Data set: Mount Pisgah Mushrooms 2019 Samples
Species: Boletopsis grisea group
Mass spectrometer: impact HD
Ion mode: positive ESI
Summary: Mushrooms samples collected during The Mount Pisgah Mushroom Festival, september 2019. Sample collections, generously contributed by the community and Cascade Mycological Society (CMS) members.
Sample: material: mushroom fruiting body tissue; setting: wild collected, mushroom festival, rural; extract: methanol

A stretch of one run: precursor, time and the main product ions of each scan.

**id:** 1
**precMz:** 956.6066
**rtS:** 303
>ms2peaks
184.054 <100>
185.057 <6>
339.280 <8>
522.353 <49>
523.356 <13>
//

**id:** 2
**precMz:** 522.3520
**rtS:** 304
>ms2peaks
86.031 <13>
124.975 <4>
184.054 <100>
185.057 <7>
323.045 <6>
339.280 <48>
340.283 <12>
//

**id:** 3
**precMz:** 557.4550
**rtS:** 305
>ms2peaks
86.066 <5>
124.976 <3>
158.097 <9>
184.054 <100>
204.104 <4>
221.974 <7>
239.977 <4>
291.054 <17>
292.056 <4>
309.065 <20>
310.071 <4>
339.282 <5>
351.078 <37>
352.080 <11>
353.085 <3>
379.275 <3>
393.095 <3>
457.201 <4>
475.210 <20>
476.213 <3>
557.462 <4>
//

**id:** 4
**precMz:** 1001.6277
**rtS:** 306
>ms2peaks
104.080 <8>
130.026 <6>
184.054 <16>
308.284 <4>
339.280 <76>
340.283 <17>
419.249 <5>
462.293 <15>
463.295 <4>
480.304 <48>
481.308 <14>
504.342 <5>
522.353 <100>
523.356 <30>
524.361 <5>
//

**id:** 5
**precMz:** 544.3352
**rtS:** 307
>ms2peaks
86.067 <4>
104.080 <34>
146.959 <21>
206.000 <3>
339.280 <21>
340.283 <6>
441.233 <3>
459.244 <11>
485.260 <100>
486.263 <30>
487.266 <4>
544.335 <17>
//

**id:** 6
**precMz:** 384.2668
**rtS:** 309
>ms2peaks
79.025 <4>
81.040 <6>
83.056 <7>
84.015 <55>
85.017 <4>
93.040 <5>
95.058 <8>
97.072 <4>
102.028 <35>
107.059 <6>
109.075 <7>
121.076 <13>
126.031 <4>
130.025 <100>
131.028 <9>
133.076 <3>
135.094 <13>
148.038 <91>
149.041 <5>
149.109 <4>
173.077 <4>
215.128 <6>
219.193 <4>
237.207 <6>
264.254 <4>
265.238 <5>
277.038 <6>
282.136 <8>
292.252 <6>
293.234 <7>
305.034 <7>
310.261 <8>
324.187 <5>
341.177 <6>
//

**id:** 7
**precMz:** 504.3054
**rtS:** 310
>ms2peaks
86.031 <100>
87.033 <3>
107.057 <5>
109.074 <4>
121.075 <4>
133.078 <3>
135.093 <5>
142.025 <6>
156.043 <4>
161.111 <3>
173.109 <3>
174.056 <3>
198.056 <4>
200.075 <3>
220.064 <5>
265.072 <4>
265.238 <4>
297.176 <3>
305.034 <6>
323.045 <27>
339.282 <8>
365.058 <6>
366.289 <4>
486.337 <7>
488.352 <3>
501.313 <13>
502.318 <6>
//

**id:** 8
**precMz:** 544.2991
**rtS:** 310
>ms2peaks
86.031 <3>
120.941 <10>
176.972 <3>
194.984 <13>
206.001 <6>
339.280 <37>
340.283 <9>
379.275 <6>
441.233 <9>
459.243 <100>
460.247 <27>
461.249 <4>
467.310 <6>
544.300 <5>
//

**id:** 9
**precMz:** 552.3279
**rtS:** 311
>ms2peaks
109.076 <6>
114.029 <4>
116.045 <21>
117.048 <4>
121.077 <4>
135.093 <6>
160.039 <4>
177.073 <4>
184.052 <9>
243.087 <21>
265.237 <4>
291.052 <36>
292.056 <9>
309.065 <49>
310.068 <9>
317.199 <5>
323.043 <9>
333.068 <8>
339.280 <80>
340.284 <23>
351.078 <100>
352.080 <24>
393.089 <12>
427.074 <4>
432.139 <4>
453.113 <8>
469.090 <7>
470.082 <4>
475.154 <4>
505.325 <10>
506.326 <5>
511.098 <10>
512.098 <4>
549.318 <36>
550.319 <19>
550.372 <5>
//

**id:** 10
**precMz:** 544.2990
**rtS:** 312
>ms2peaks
120.941 <9>
194.984 <11>
206.001 <6>
339.280 <30>
340.283 <9>
379.275 <5>
441.233 <8>
459.243 <100>
460.247 <25>
461.248 <4>
544.299 <5>
//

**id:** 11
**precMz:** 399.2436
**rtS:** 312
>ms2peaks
83.056 <6>
98.956 <46>
101.069 <23>
124.975 <19>
142.987 <38>
199.055 <100>
200.058 <6>
243.084 <5>
299.150 <19>
300.153 <3>
321.029 <8>
339.040 <3>
//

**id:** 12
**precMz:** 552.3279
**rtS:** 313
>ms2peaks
116.045 <100>
117.048 <7>
134.057 <7>
339.280 <64>
340.283 <16>
380.309 <4>
//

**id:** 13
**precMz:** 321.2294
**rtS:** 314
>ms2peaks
81.039 <8>
93.042 <3>
95.058 <7>
97.072 <3>
109.073 <5>
119.061 <8>
121.076 <3>
133.077 <6>
165.068 <4>
165.106 <3>
221.043 <12>
226.066 <3>
239.053 <4>
249.039 <8>
250.043 <5>
273.128 <4>
277.037 <69>
278.044 <7>
295.048 <19>
305.033 <100>
306.040 <12>
306.173 <15>
319.183 <9>
321.227 <8>
//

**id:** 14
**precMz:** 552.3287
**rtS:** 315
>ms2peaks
95.056 <4>
97.076 <3>
109.074 <6>
116.045 <94>
117.050 <4>
134.057 <7>
135.093 <5>
155.060 <4>
171.096 <3>
175.089 <3>
184.054 <11>
203.053 <4>
243.088 <28>
291.053 <29>
292.059 <6>
305.038 <3>
309.066 <51>
310.070 <10>
317.204 <4>
323.046 <5>
333.066 <4>
339.281 <68>
340.282 <19>
341.287 <3>
349.227 <4>
351.077 <100>
352.081 <20>
375.300 <6>
380.303 <6>
393.093 <7>
393.311 <3>
394.095 <3>
453.118 <9>
550.315 <5>
550.383 <4>
552.328 <6>
//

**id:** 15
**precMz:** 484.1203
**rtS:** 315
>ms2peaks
305.033 <22>
306.037 <5>
323.045 <100>
324.048 <20>
365.056 <4>
//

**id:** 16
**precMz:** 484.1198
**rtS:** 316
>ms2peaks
305.034 <21>
306.037 <4>
323.045 <100>
324.048 <20>
325.051 <3>
365.057 <4>
//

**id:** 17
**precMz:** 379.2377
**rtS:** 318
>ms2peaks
69.039 <3>
79.027 <2>
95.058 <3>
96.063 <2>
107.061 <2>
109.073 <2>
110.983 <7>
112.012 <2>
122.068 <2>
128.995 <23>
129.999 <2>
138.978 <3>
149.002 <2>
149.109 <3>
156.989 <2>
157.079 <2>
169.082 <2>
171.096 <2>
185.060 <10>
197.079 <2>
251.165 <2>
252.172 <2>
277.035 <2>
293.033 <6>
305.032 <5>
319.213 <7>
321.031 <37>
322.038 <3>
323.047 <2>
339.039 <4>
340.051 <2>
377.063 <2>
377.219 <2>
377.260 <2>
377.312 <2>
379.238 <100>
//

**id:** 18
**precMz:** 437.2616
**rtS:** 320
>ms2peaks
81.039 <5>
83.056 <5>
93.041 <5>
95.057 <12>
97.073 <6>
98.956 <37>
107.059 <6>
109.074 <8>
111.090 <4>
121.076 <12>
123.091 <4>
135.093 <13>
149.110 <7>
154.989 <74>
163.127 <4>
173.001 <10>
247.227 <8>
265.239 <16>
339.280 <100>
340.283 <20>
341.286 <3>
//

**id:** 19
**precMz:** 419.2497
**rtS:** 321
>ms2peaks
69.038 <4>
81.040 <5>
83.055 <6>
93.041 <4>
95.057 <12>
97.073 <5>
98.956 <43>
107.059 <6>
109.074 <8>
111.054 <4>
121.076 <16>
123.091 <4>
135.093 <17>
149.109 <6>
154.988 <100>
247.226 <6>
265.238 <7>
//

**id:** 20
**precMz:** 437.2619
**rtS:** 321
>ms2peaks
69.038 <4>
81.040 <7>
83.056 <8>
93.041 <5>
95.058 <13>
97.073 <9>
98.956 <44>
107.059 <6>
109.075 <8>
121.076 <14>
123.093 <3>
135.093 <16>
149.110 <8>
154.988 <81>
163.127 <4>
173.000 <11>
247.228 <10>
265.239 <18>
266.244 <4>
339.280 <100>
340.282 <22>
//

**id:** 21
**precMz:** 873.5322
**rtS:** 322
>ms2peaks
98.957 <3>
135.093 <3>
154.989 <66>
173.001 <5>
247.227 <9>
265.239 <42>
266.242 <9>
339.280 <100>
340.284 <24>
341.287 <4>
419.249 <38>
420.253 <11>
437.283 <7>
459.243 <41>
460.247 <9>
//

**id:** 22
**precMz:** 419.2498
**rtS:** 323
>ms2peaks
79.024 <5>
81.041 <11>
83.056 <5>
84.016 <3>
93.041 <10>
95.057 <17>
97.074 <7>
98.956 <47>
105.043 <12>
107.058 <7>
109.074 <8>
110.079 <4>
111.055 <4>
119.022 <4>
121.075 <14>
123.094 <3>
126.031 <4>
135.092 <12>
144.057 <4>
147.093 <4>
149.110 <10>
151.091 <3>
154.988 <100>
159.094 <3>
163.054 <6>
163.132 <3>
243.082 <3>
247.227 <4>
265.240 <6>
301.200 <3>
337.202 <3>
353.189 <5>
361.069 <3>
361.229 <3>
417.276 <4>
//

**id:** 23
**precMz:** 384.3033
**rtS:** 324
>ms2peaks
84.015 <96>
85.018 <5>
95.057 <3>
102.027 <4>
120.040 <7>
126.030 <100>
127.034 <8>
277.036 <5>
278.272 <15>
279.257 <12>
305.033 <7>
306.267 <19>
307.253 <24>
308.255 <7>
322.036 <3>
324.280 <20>
325.284 <6>
348.280 <6>
//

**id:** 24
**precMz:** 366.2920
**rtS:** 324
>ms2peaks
84.014 <23>
86.029 <8>
98.032 <12>
109.075 <15>
112.013 <22>
123.031 <16>
123.094 <10>
125.046 <16>
126.030 <14>
135.031 <10>
219.085 <20>
234.075 <74>
235.079 <23>
243.084 <23>
244.094 <10>
249.099 <33>
250.107 <35>
262.111 <37>
277.037 <30>
278.273 <33>
279.269 <13>
294.265 <8>
295.049 <12>
305.032 <52>
306.037 <10>
306.266 <43>
307.253 <38>
308.259 <17>
318.172 <14>
323.044 <71>
324.054 <15>
324.277 <25>
325.282 <9>
331.260 <11>
348.280 <13>
364.182 <100>
//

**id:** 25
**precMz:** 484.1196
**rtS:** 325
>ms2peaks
305.034 <24>
306.037 <4>
323.044 <100>
324.048 <21>
325.052 <3>
365.057 <4>
//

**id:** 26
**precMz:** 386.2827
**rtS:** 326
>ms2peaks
84.015 <66>
85.018 <4>
95.057 <4>
102.027 <26>
109.075 <3>
126.030 <15>
130.025 <100>
131.028 <6>
148.038 <77>
149.041 <4>
//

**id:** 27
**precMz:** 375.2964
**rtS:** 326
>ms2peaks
69.038 <8>
83.056 <7>
109.074 <5>
123.092 <5>
155.066 <5>
157.079 <25>
158.086 <5>
169.081 <5>
171.095 <5>
181.084 <5>
182.087 <8>
183.097 <12>
193.082 <7>
194.091 <8>
195.098 <37>
197.112 <15>
207.099 <7>
208.106 <12>
209.115 <29>
210.123 <8>
211.131 <14>
219.097 <8>
220.107 <6>
221.115 <17>
222.124 <17>
223.132 <29>
234.125 <13>
235.131 <42>
236.138 <20>
237.146 <5>
249.149 <72>
250.156 <70>
251.163 <37>
252.168 <9>
305.213 <7>
375.296 <100>
//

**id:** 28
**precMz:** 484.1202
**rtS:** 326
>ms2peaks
305.033 <23>
306.036 <4>
323.044 <100>
324.048 <20>
365.057 <4>
//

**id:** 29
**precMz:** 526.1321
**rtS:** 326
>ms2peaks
104.080 <4>
184.054 <20>
305.033 <10>
323.045 <100>
324.048 <22>
325.051 <3>
339.280 <5>
365.057 <51>
366.062 <12>
425.081 <4>
523.358 <4>
524.366 <5>
//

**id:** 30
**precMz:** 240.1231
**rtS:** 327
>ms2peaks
128.038 <2>
143.062 <5>
155.064 <2>
165.049 <2>
170.088 <3>
171.060 <11>
172.065 <2>
182.077 <8>
183.060 <2>
187.056 <2>
196.094 <6>
197.068 <3>
197.101 <8>
198.076 <4>
210.074 <4>
213.111 <2>
224.091 <68>
225.097 <31>
226.100 <3>
240.123 <100>
//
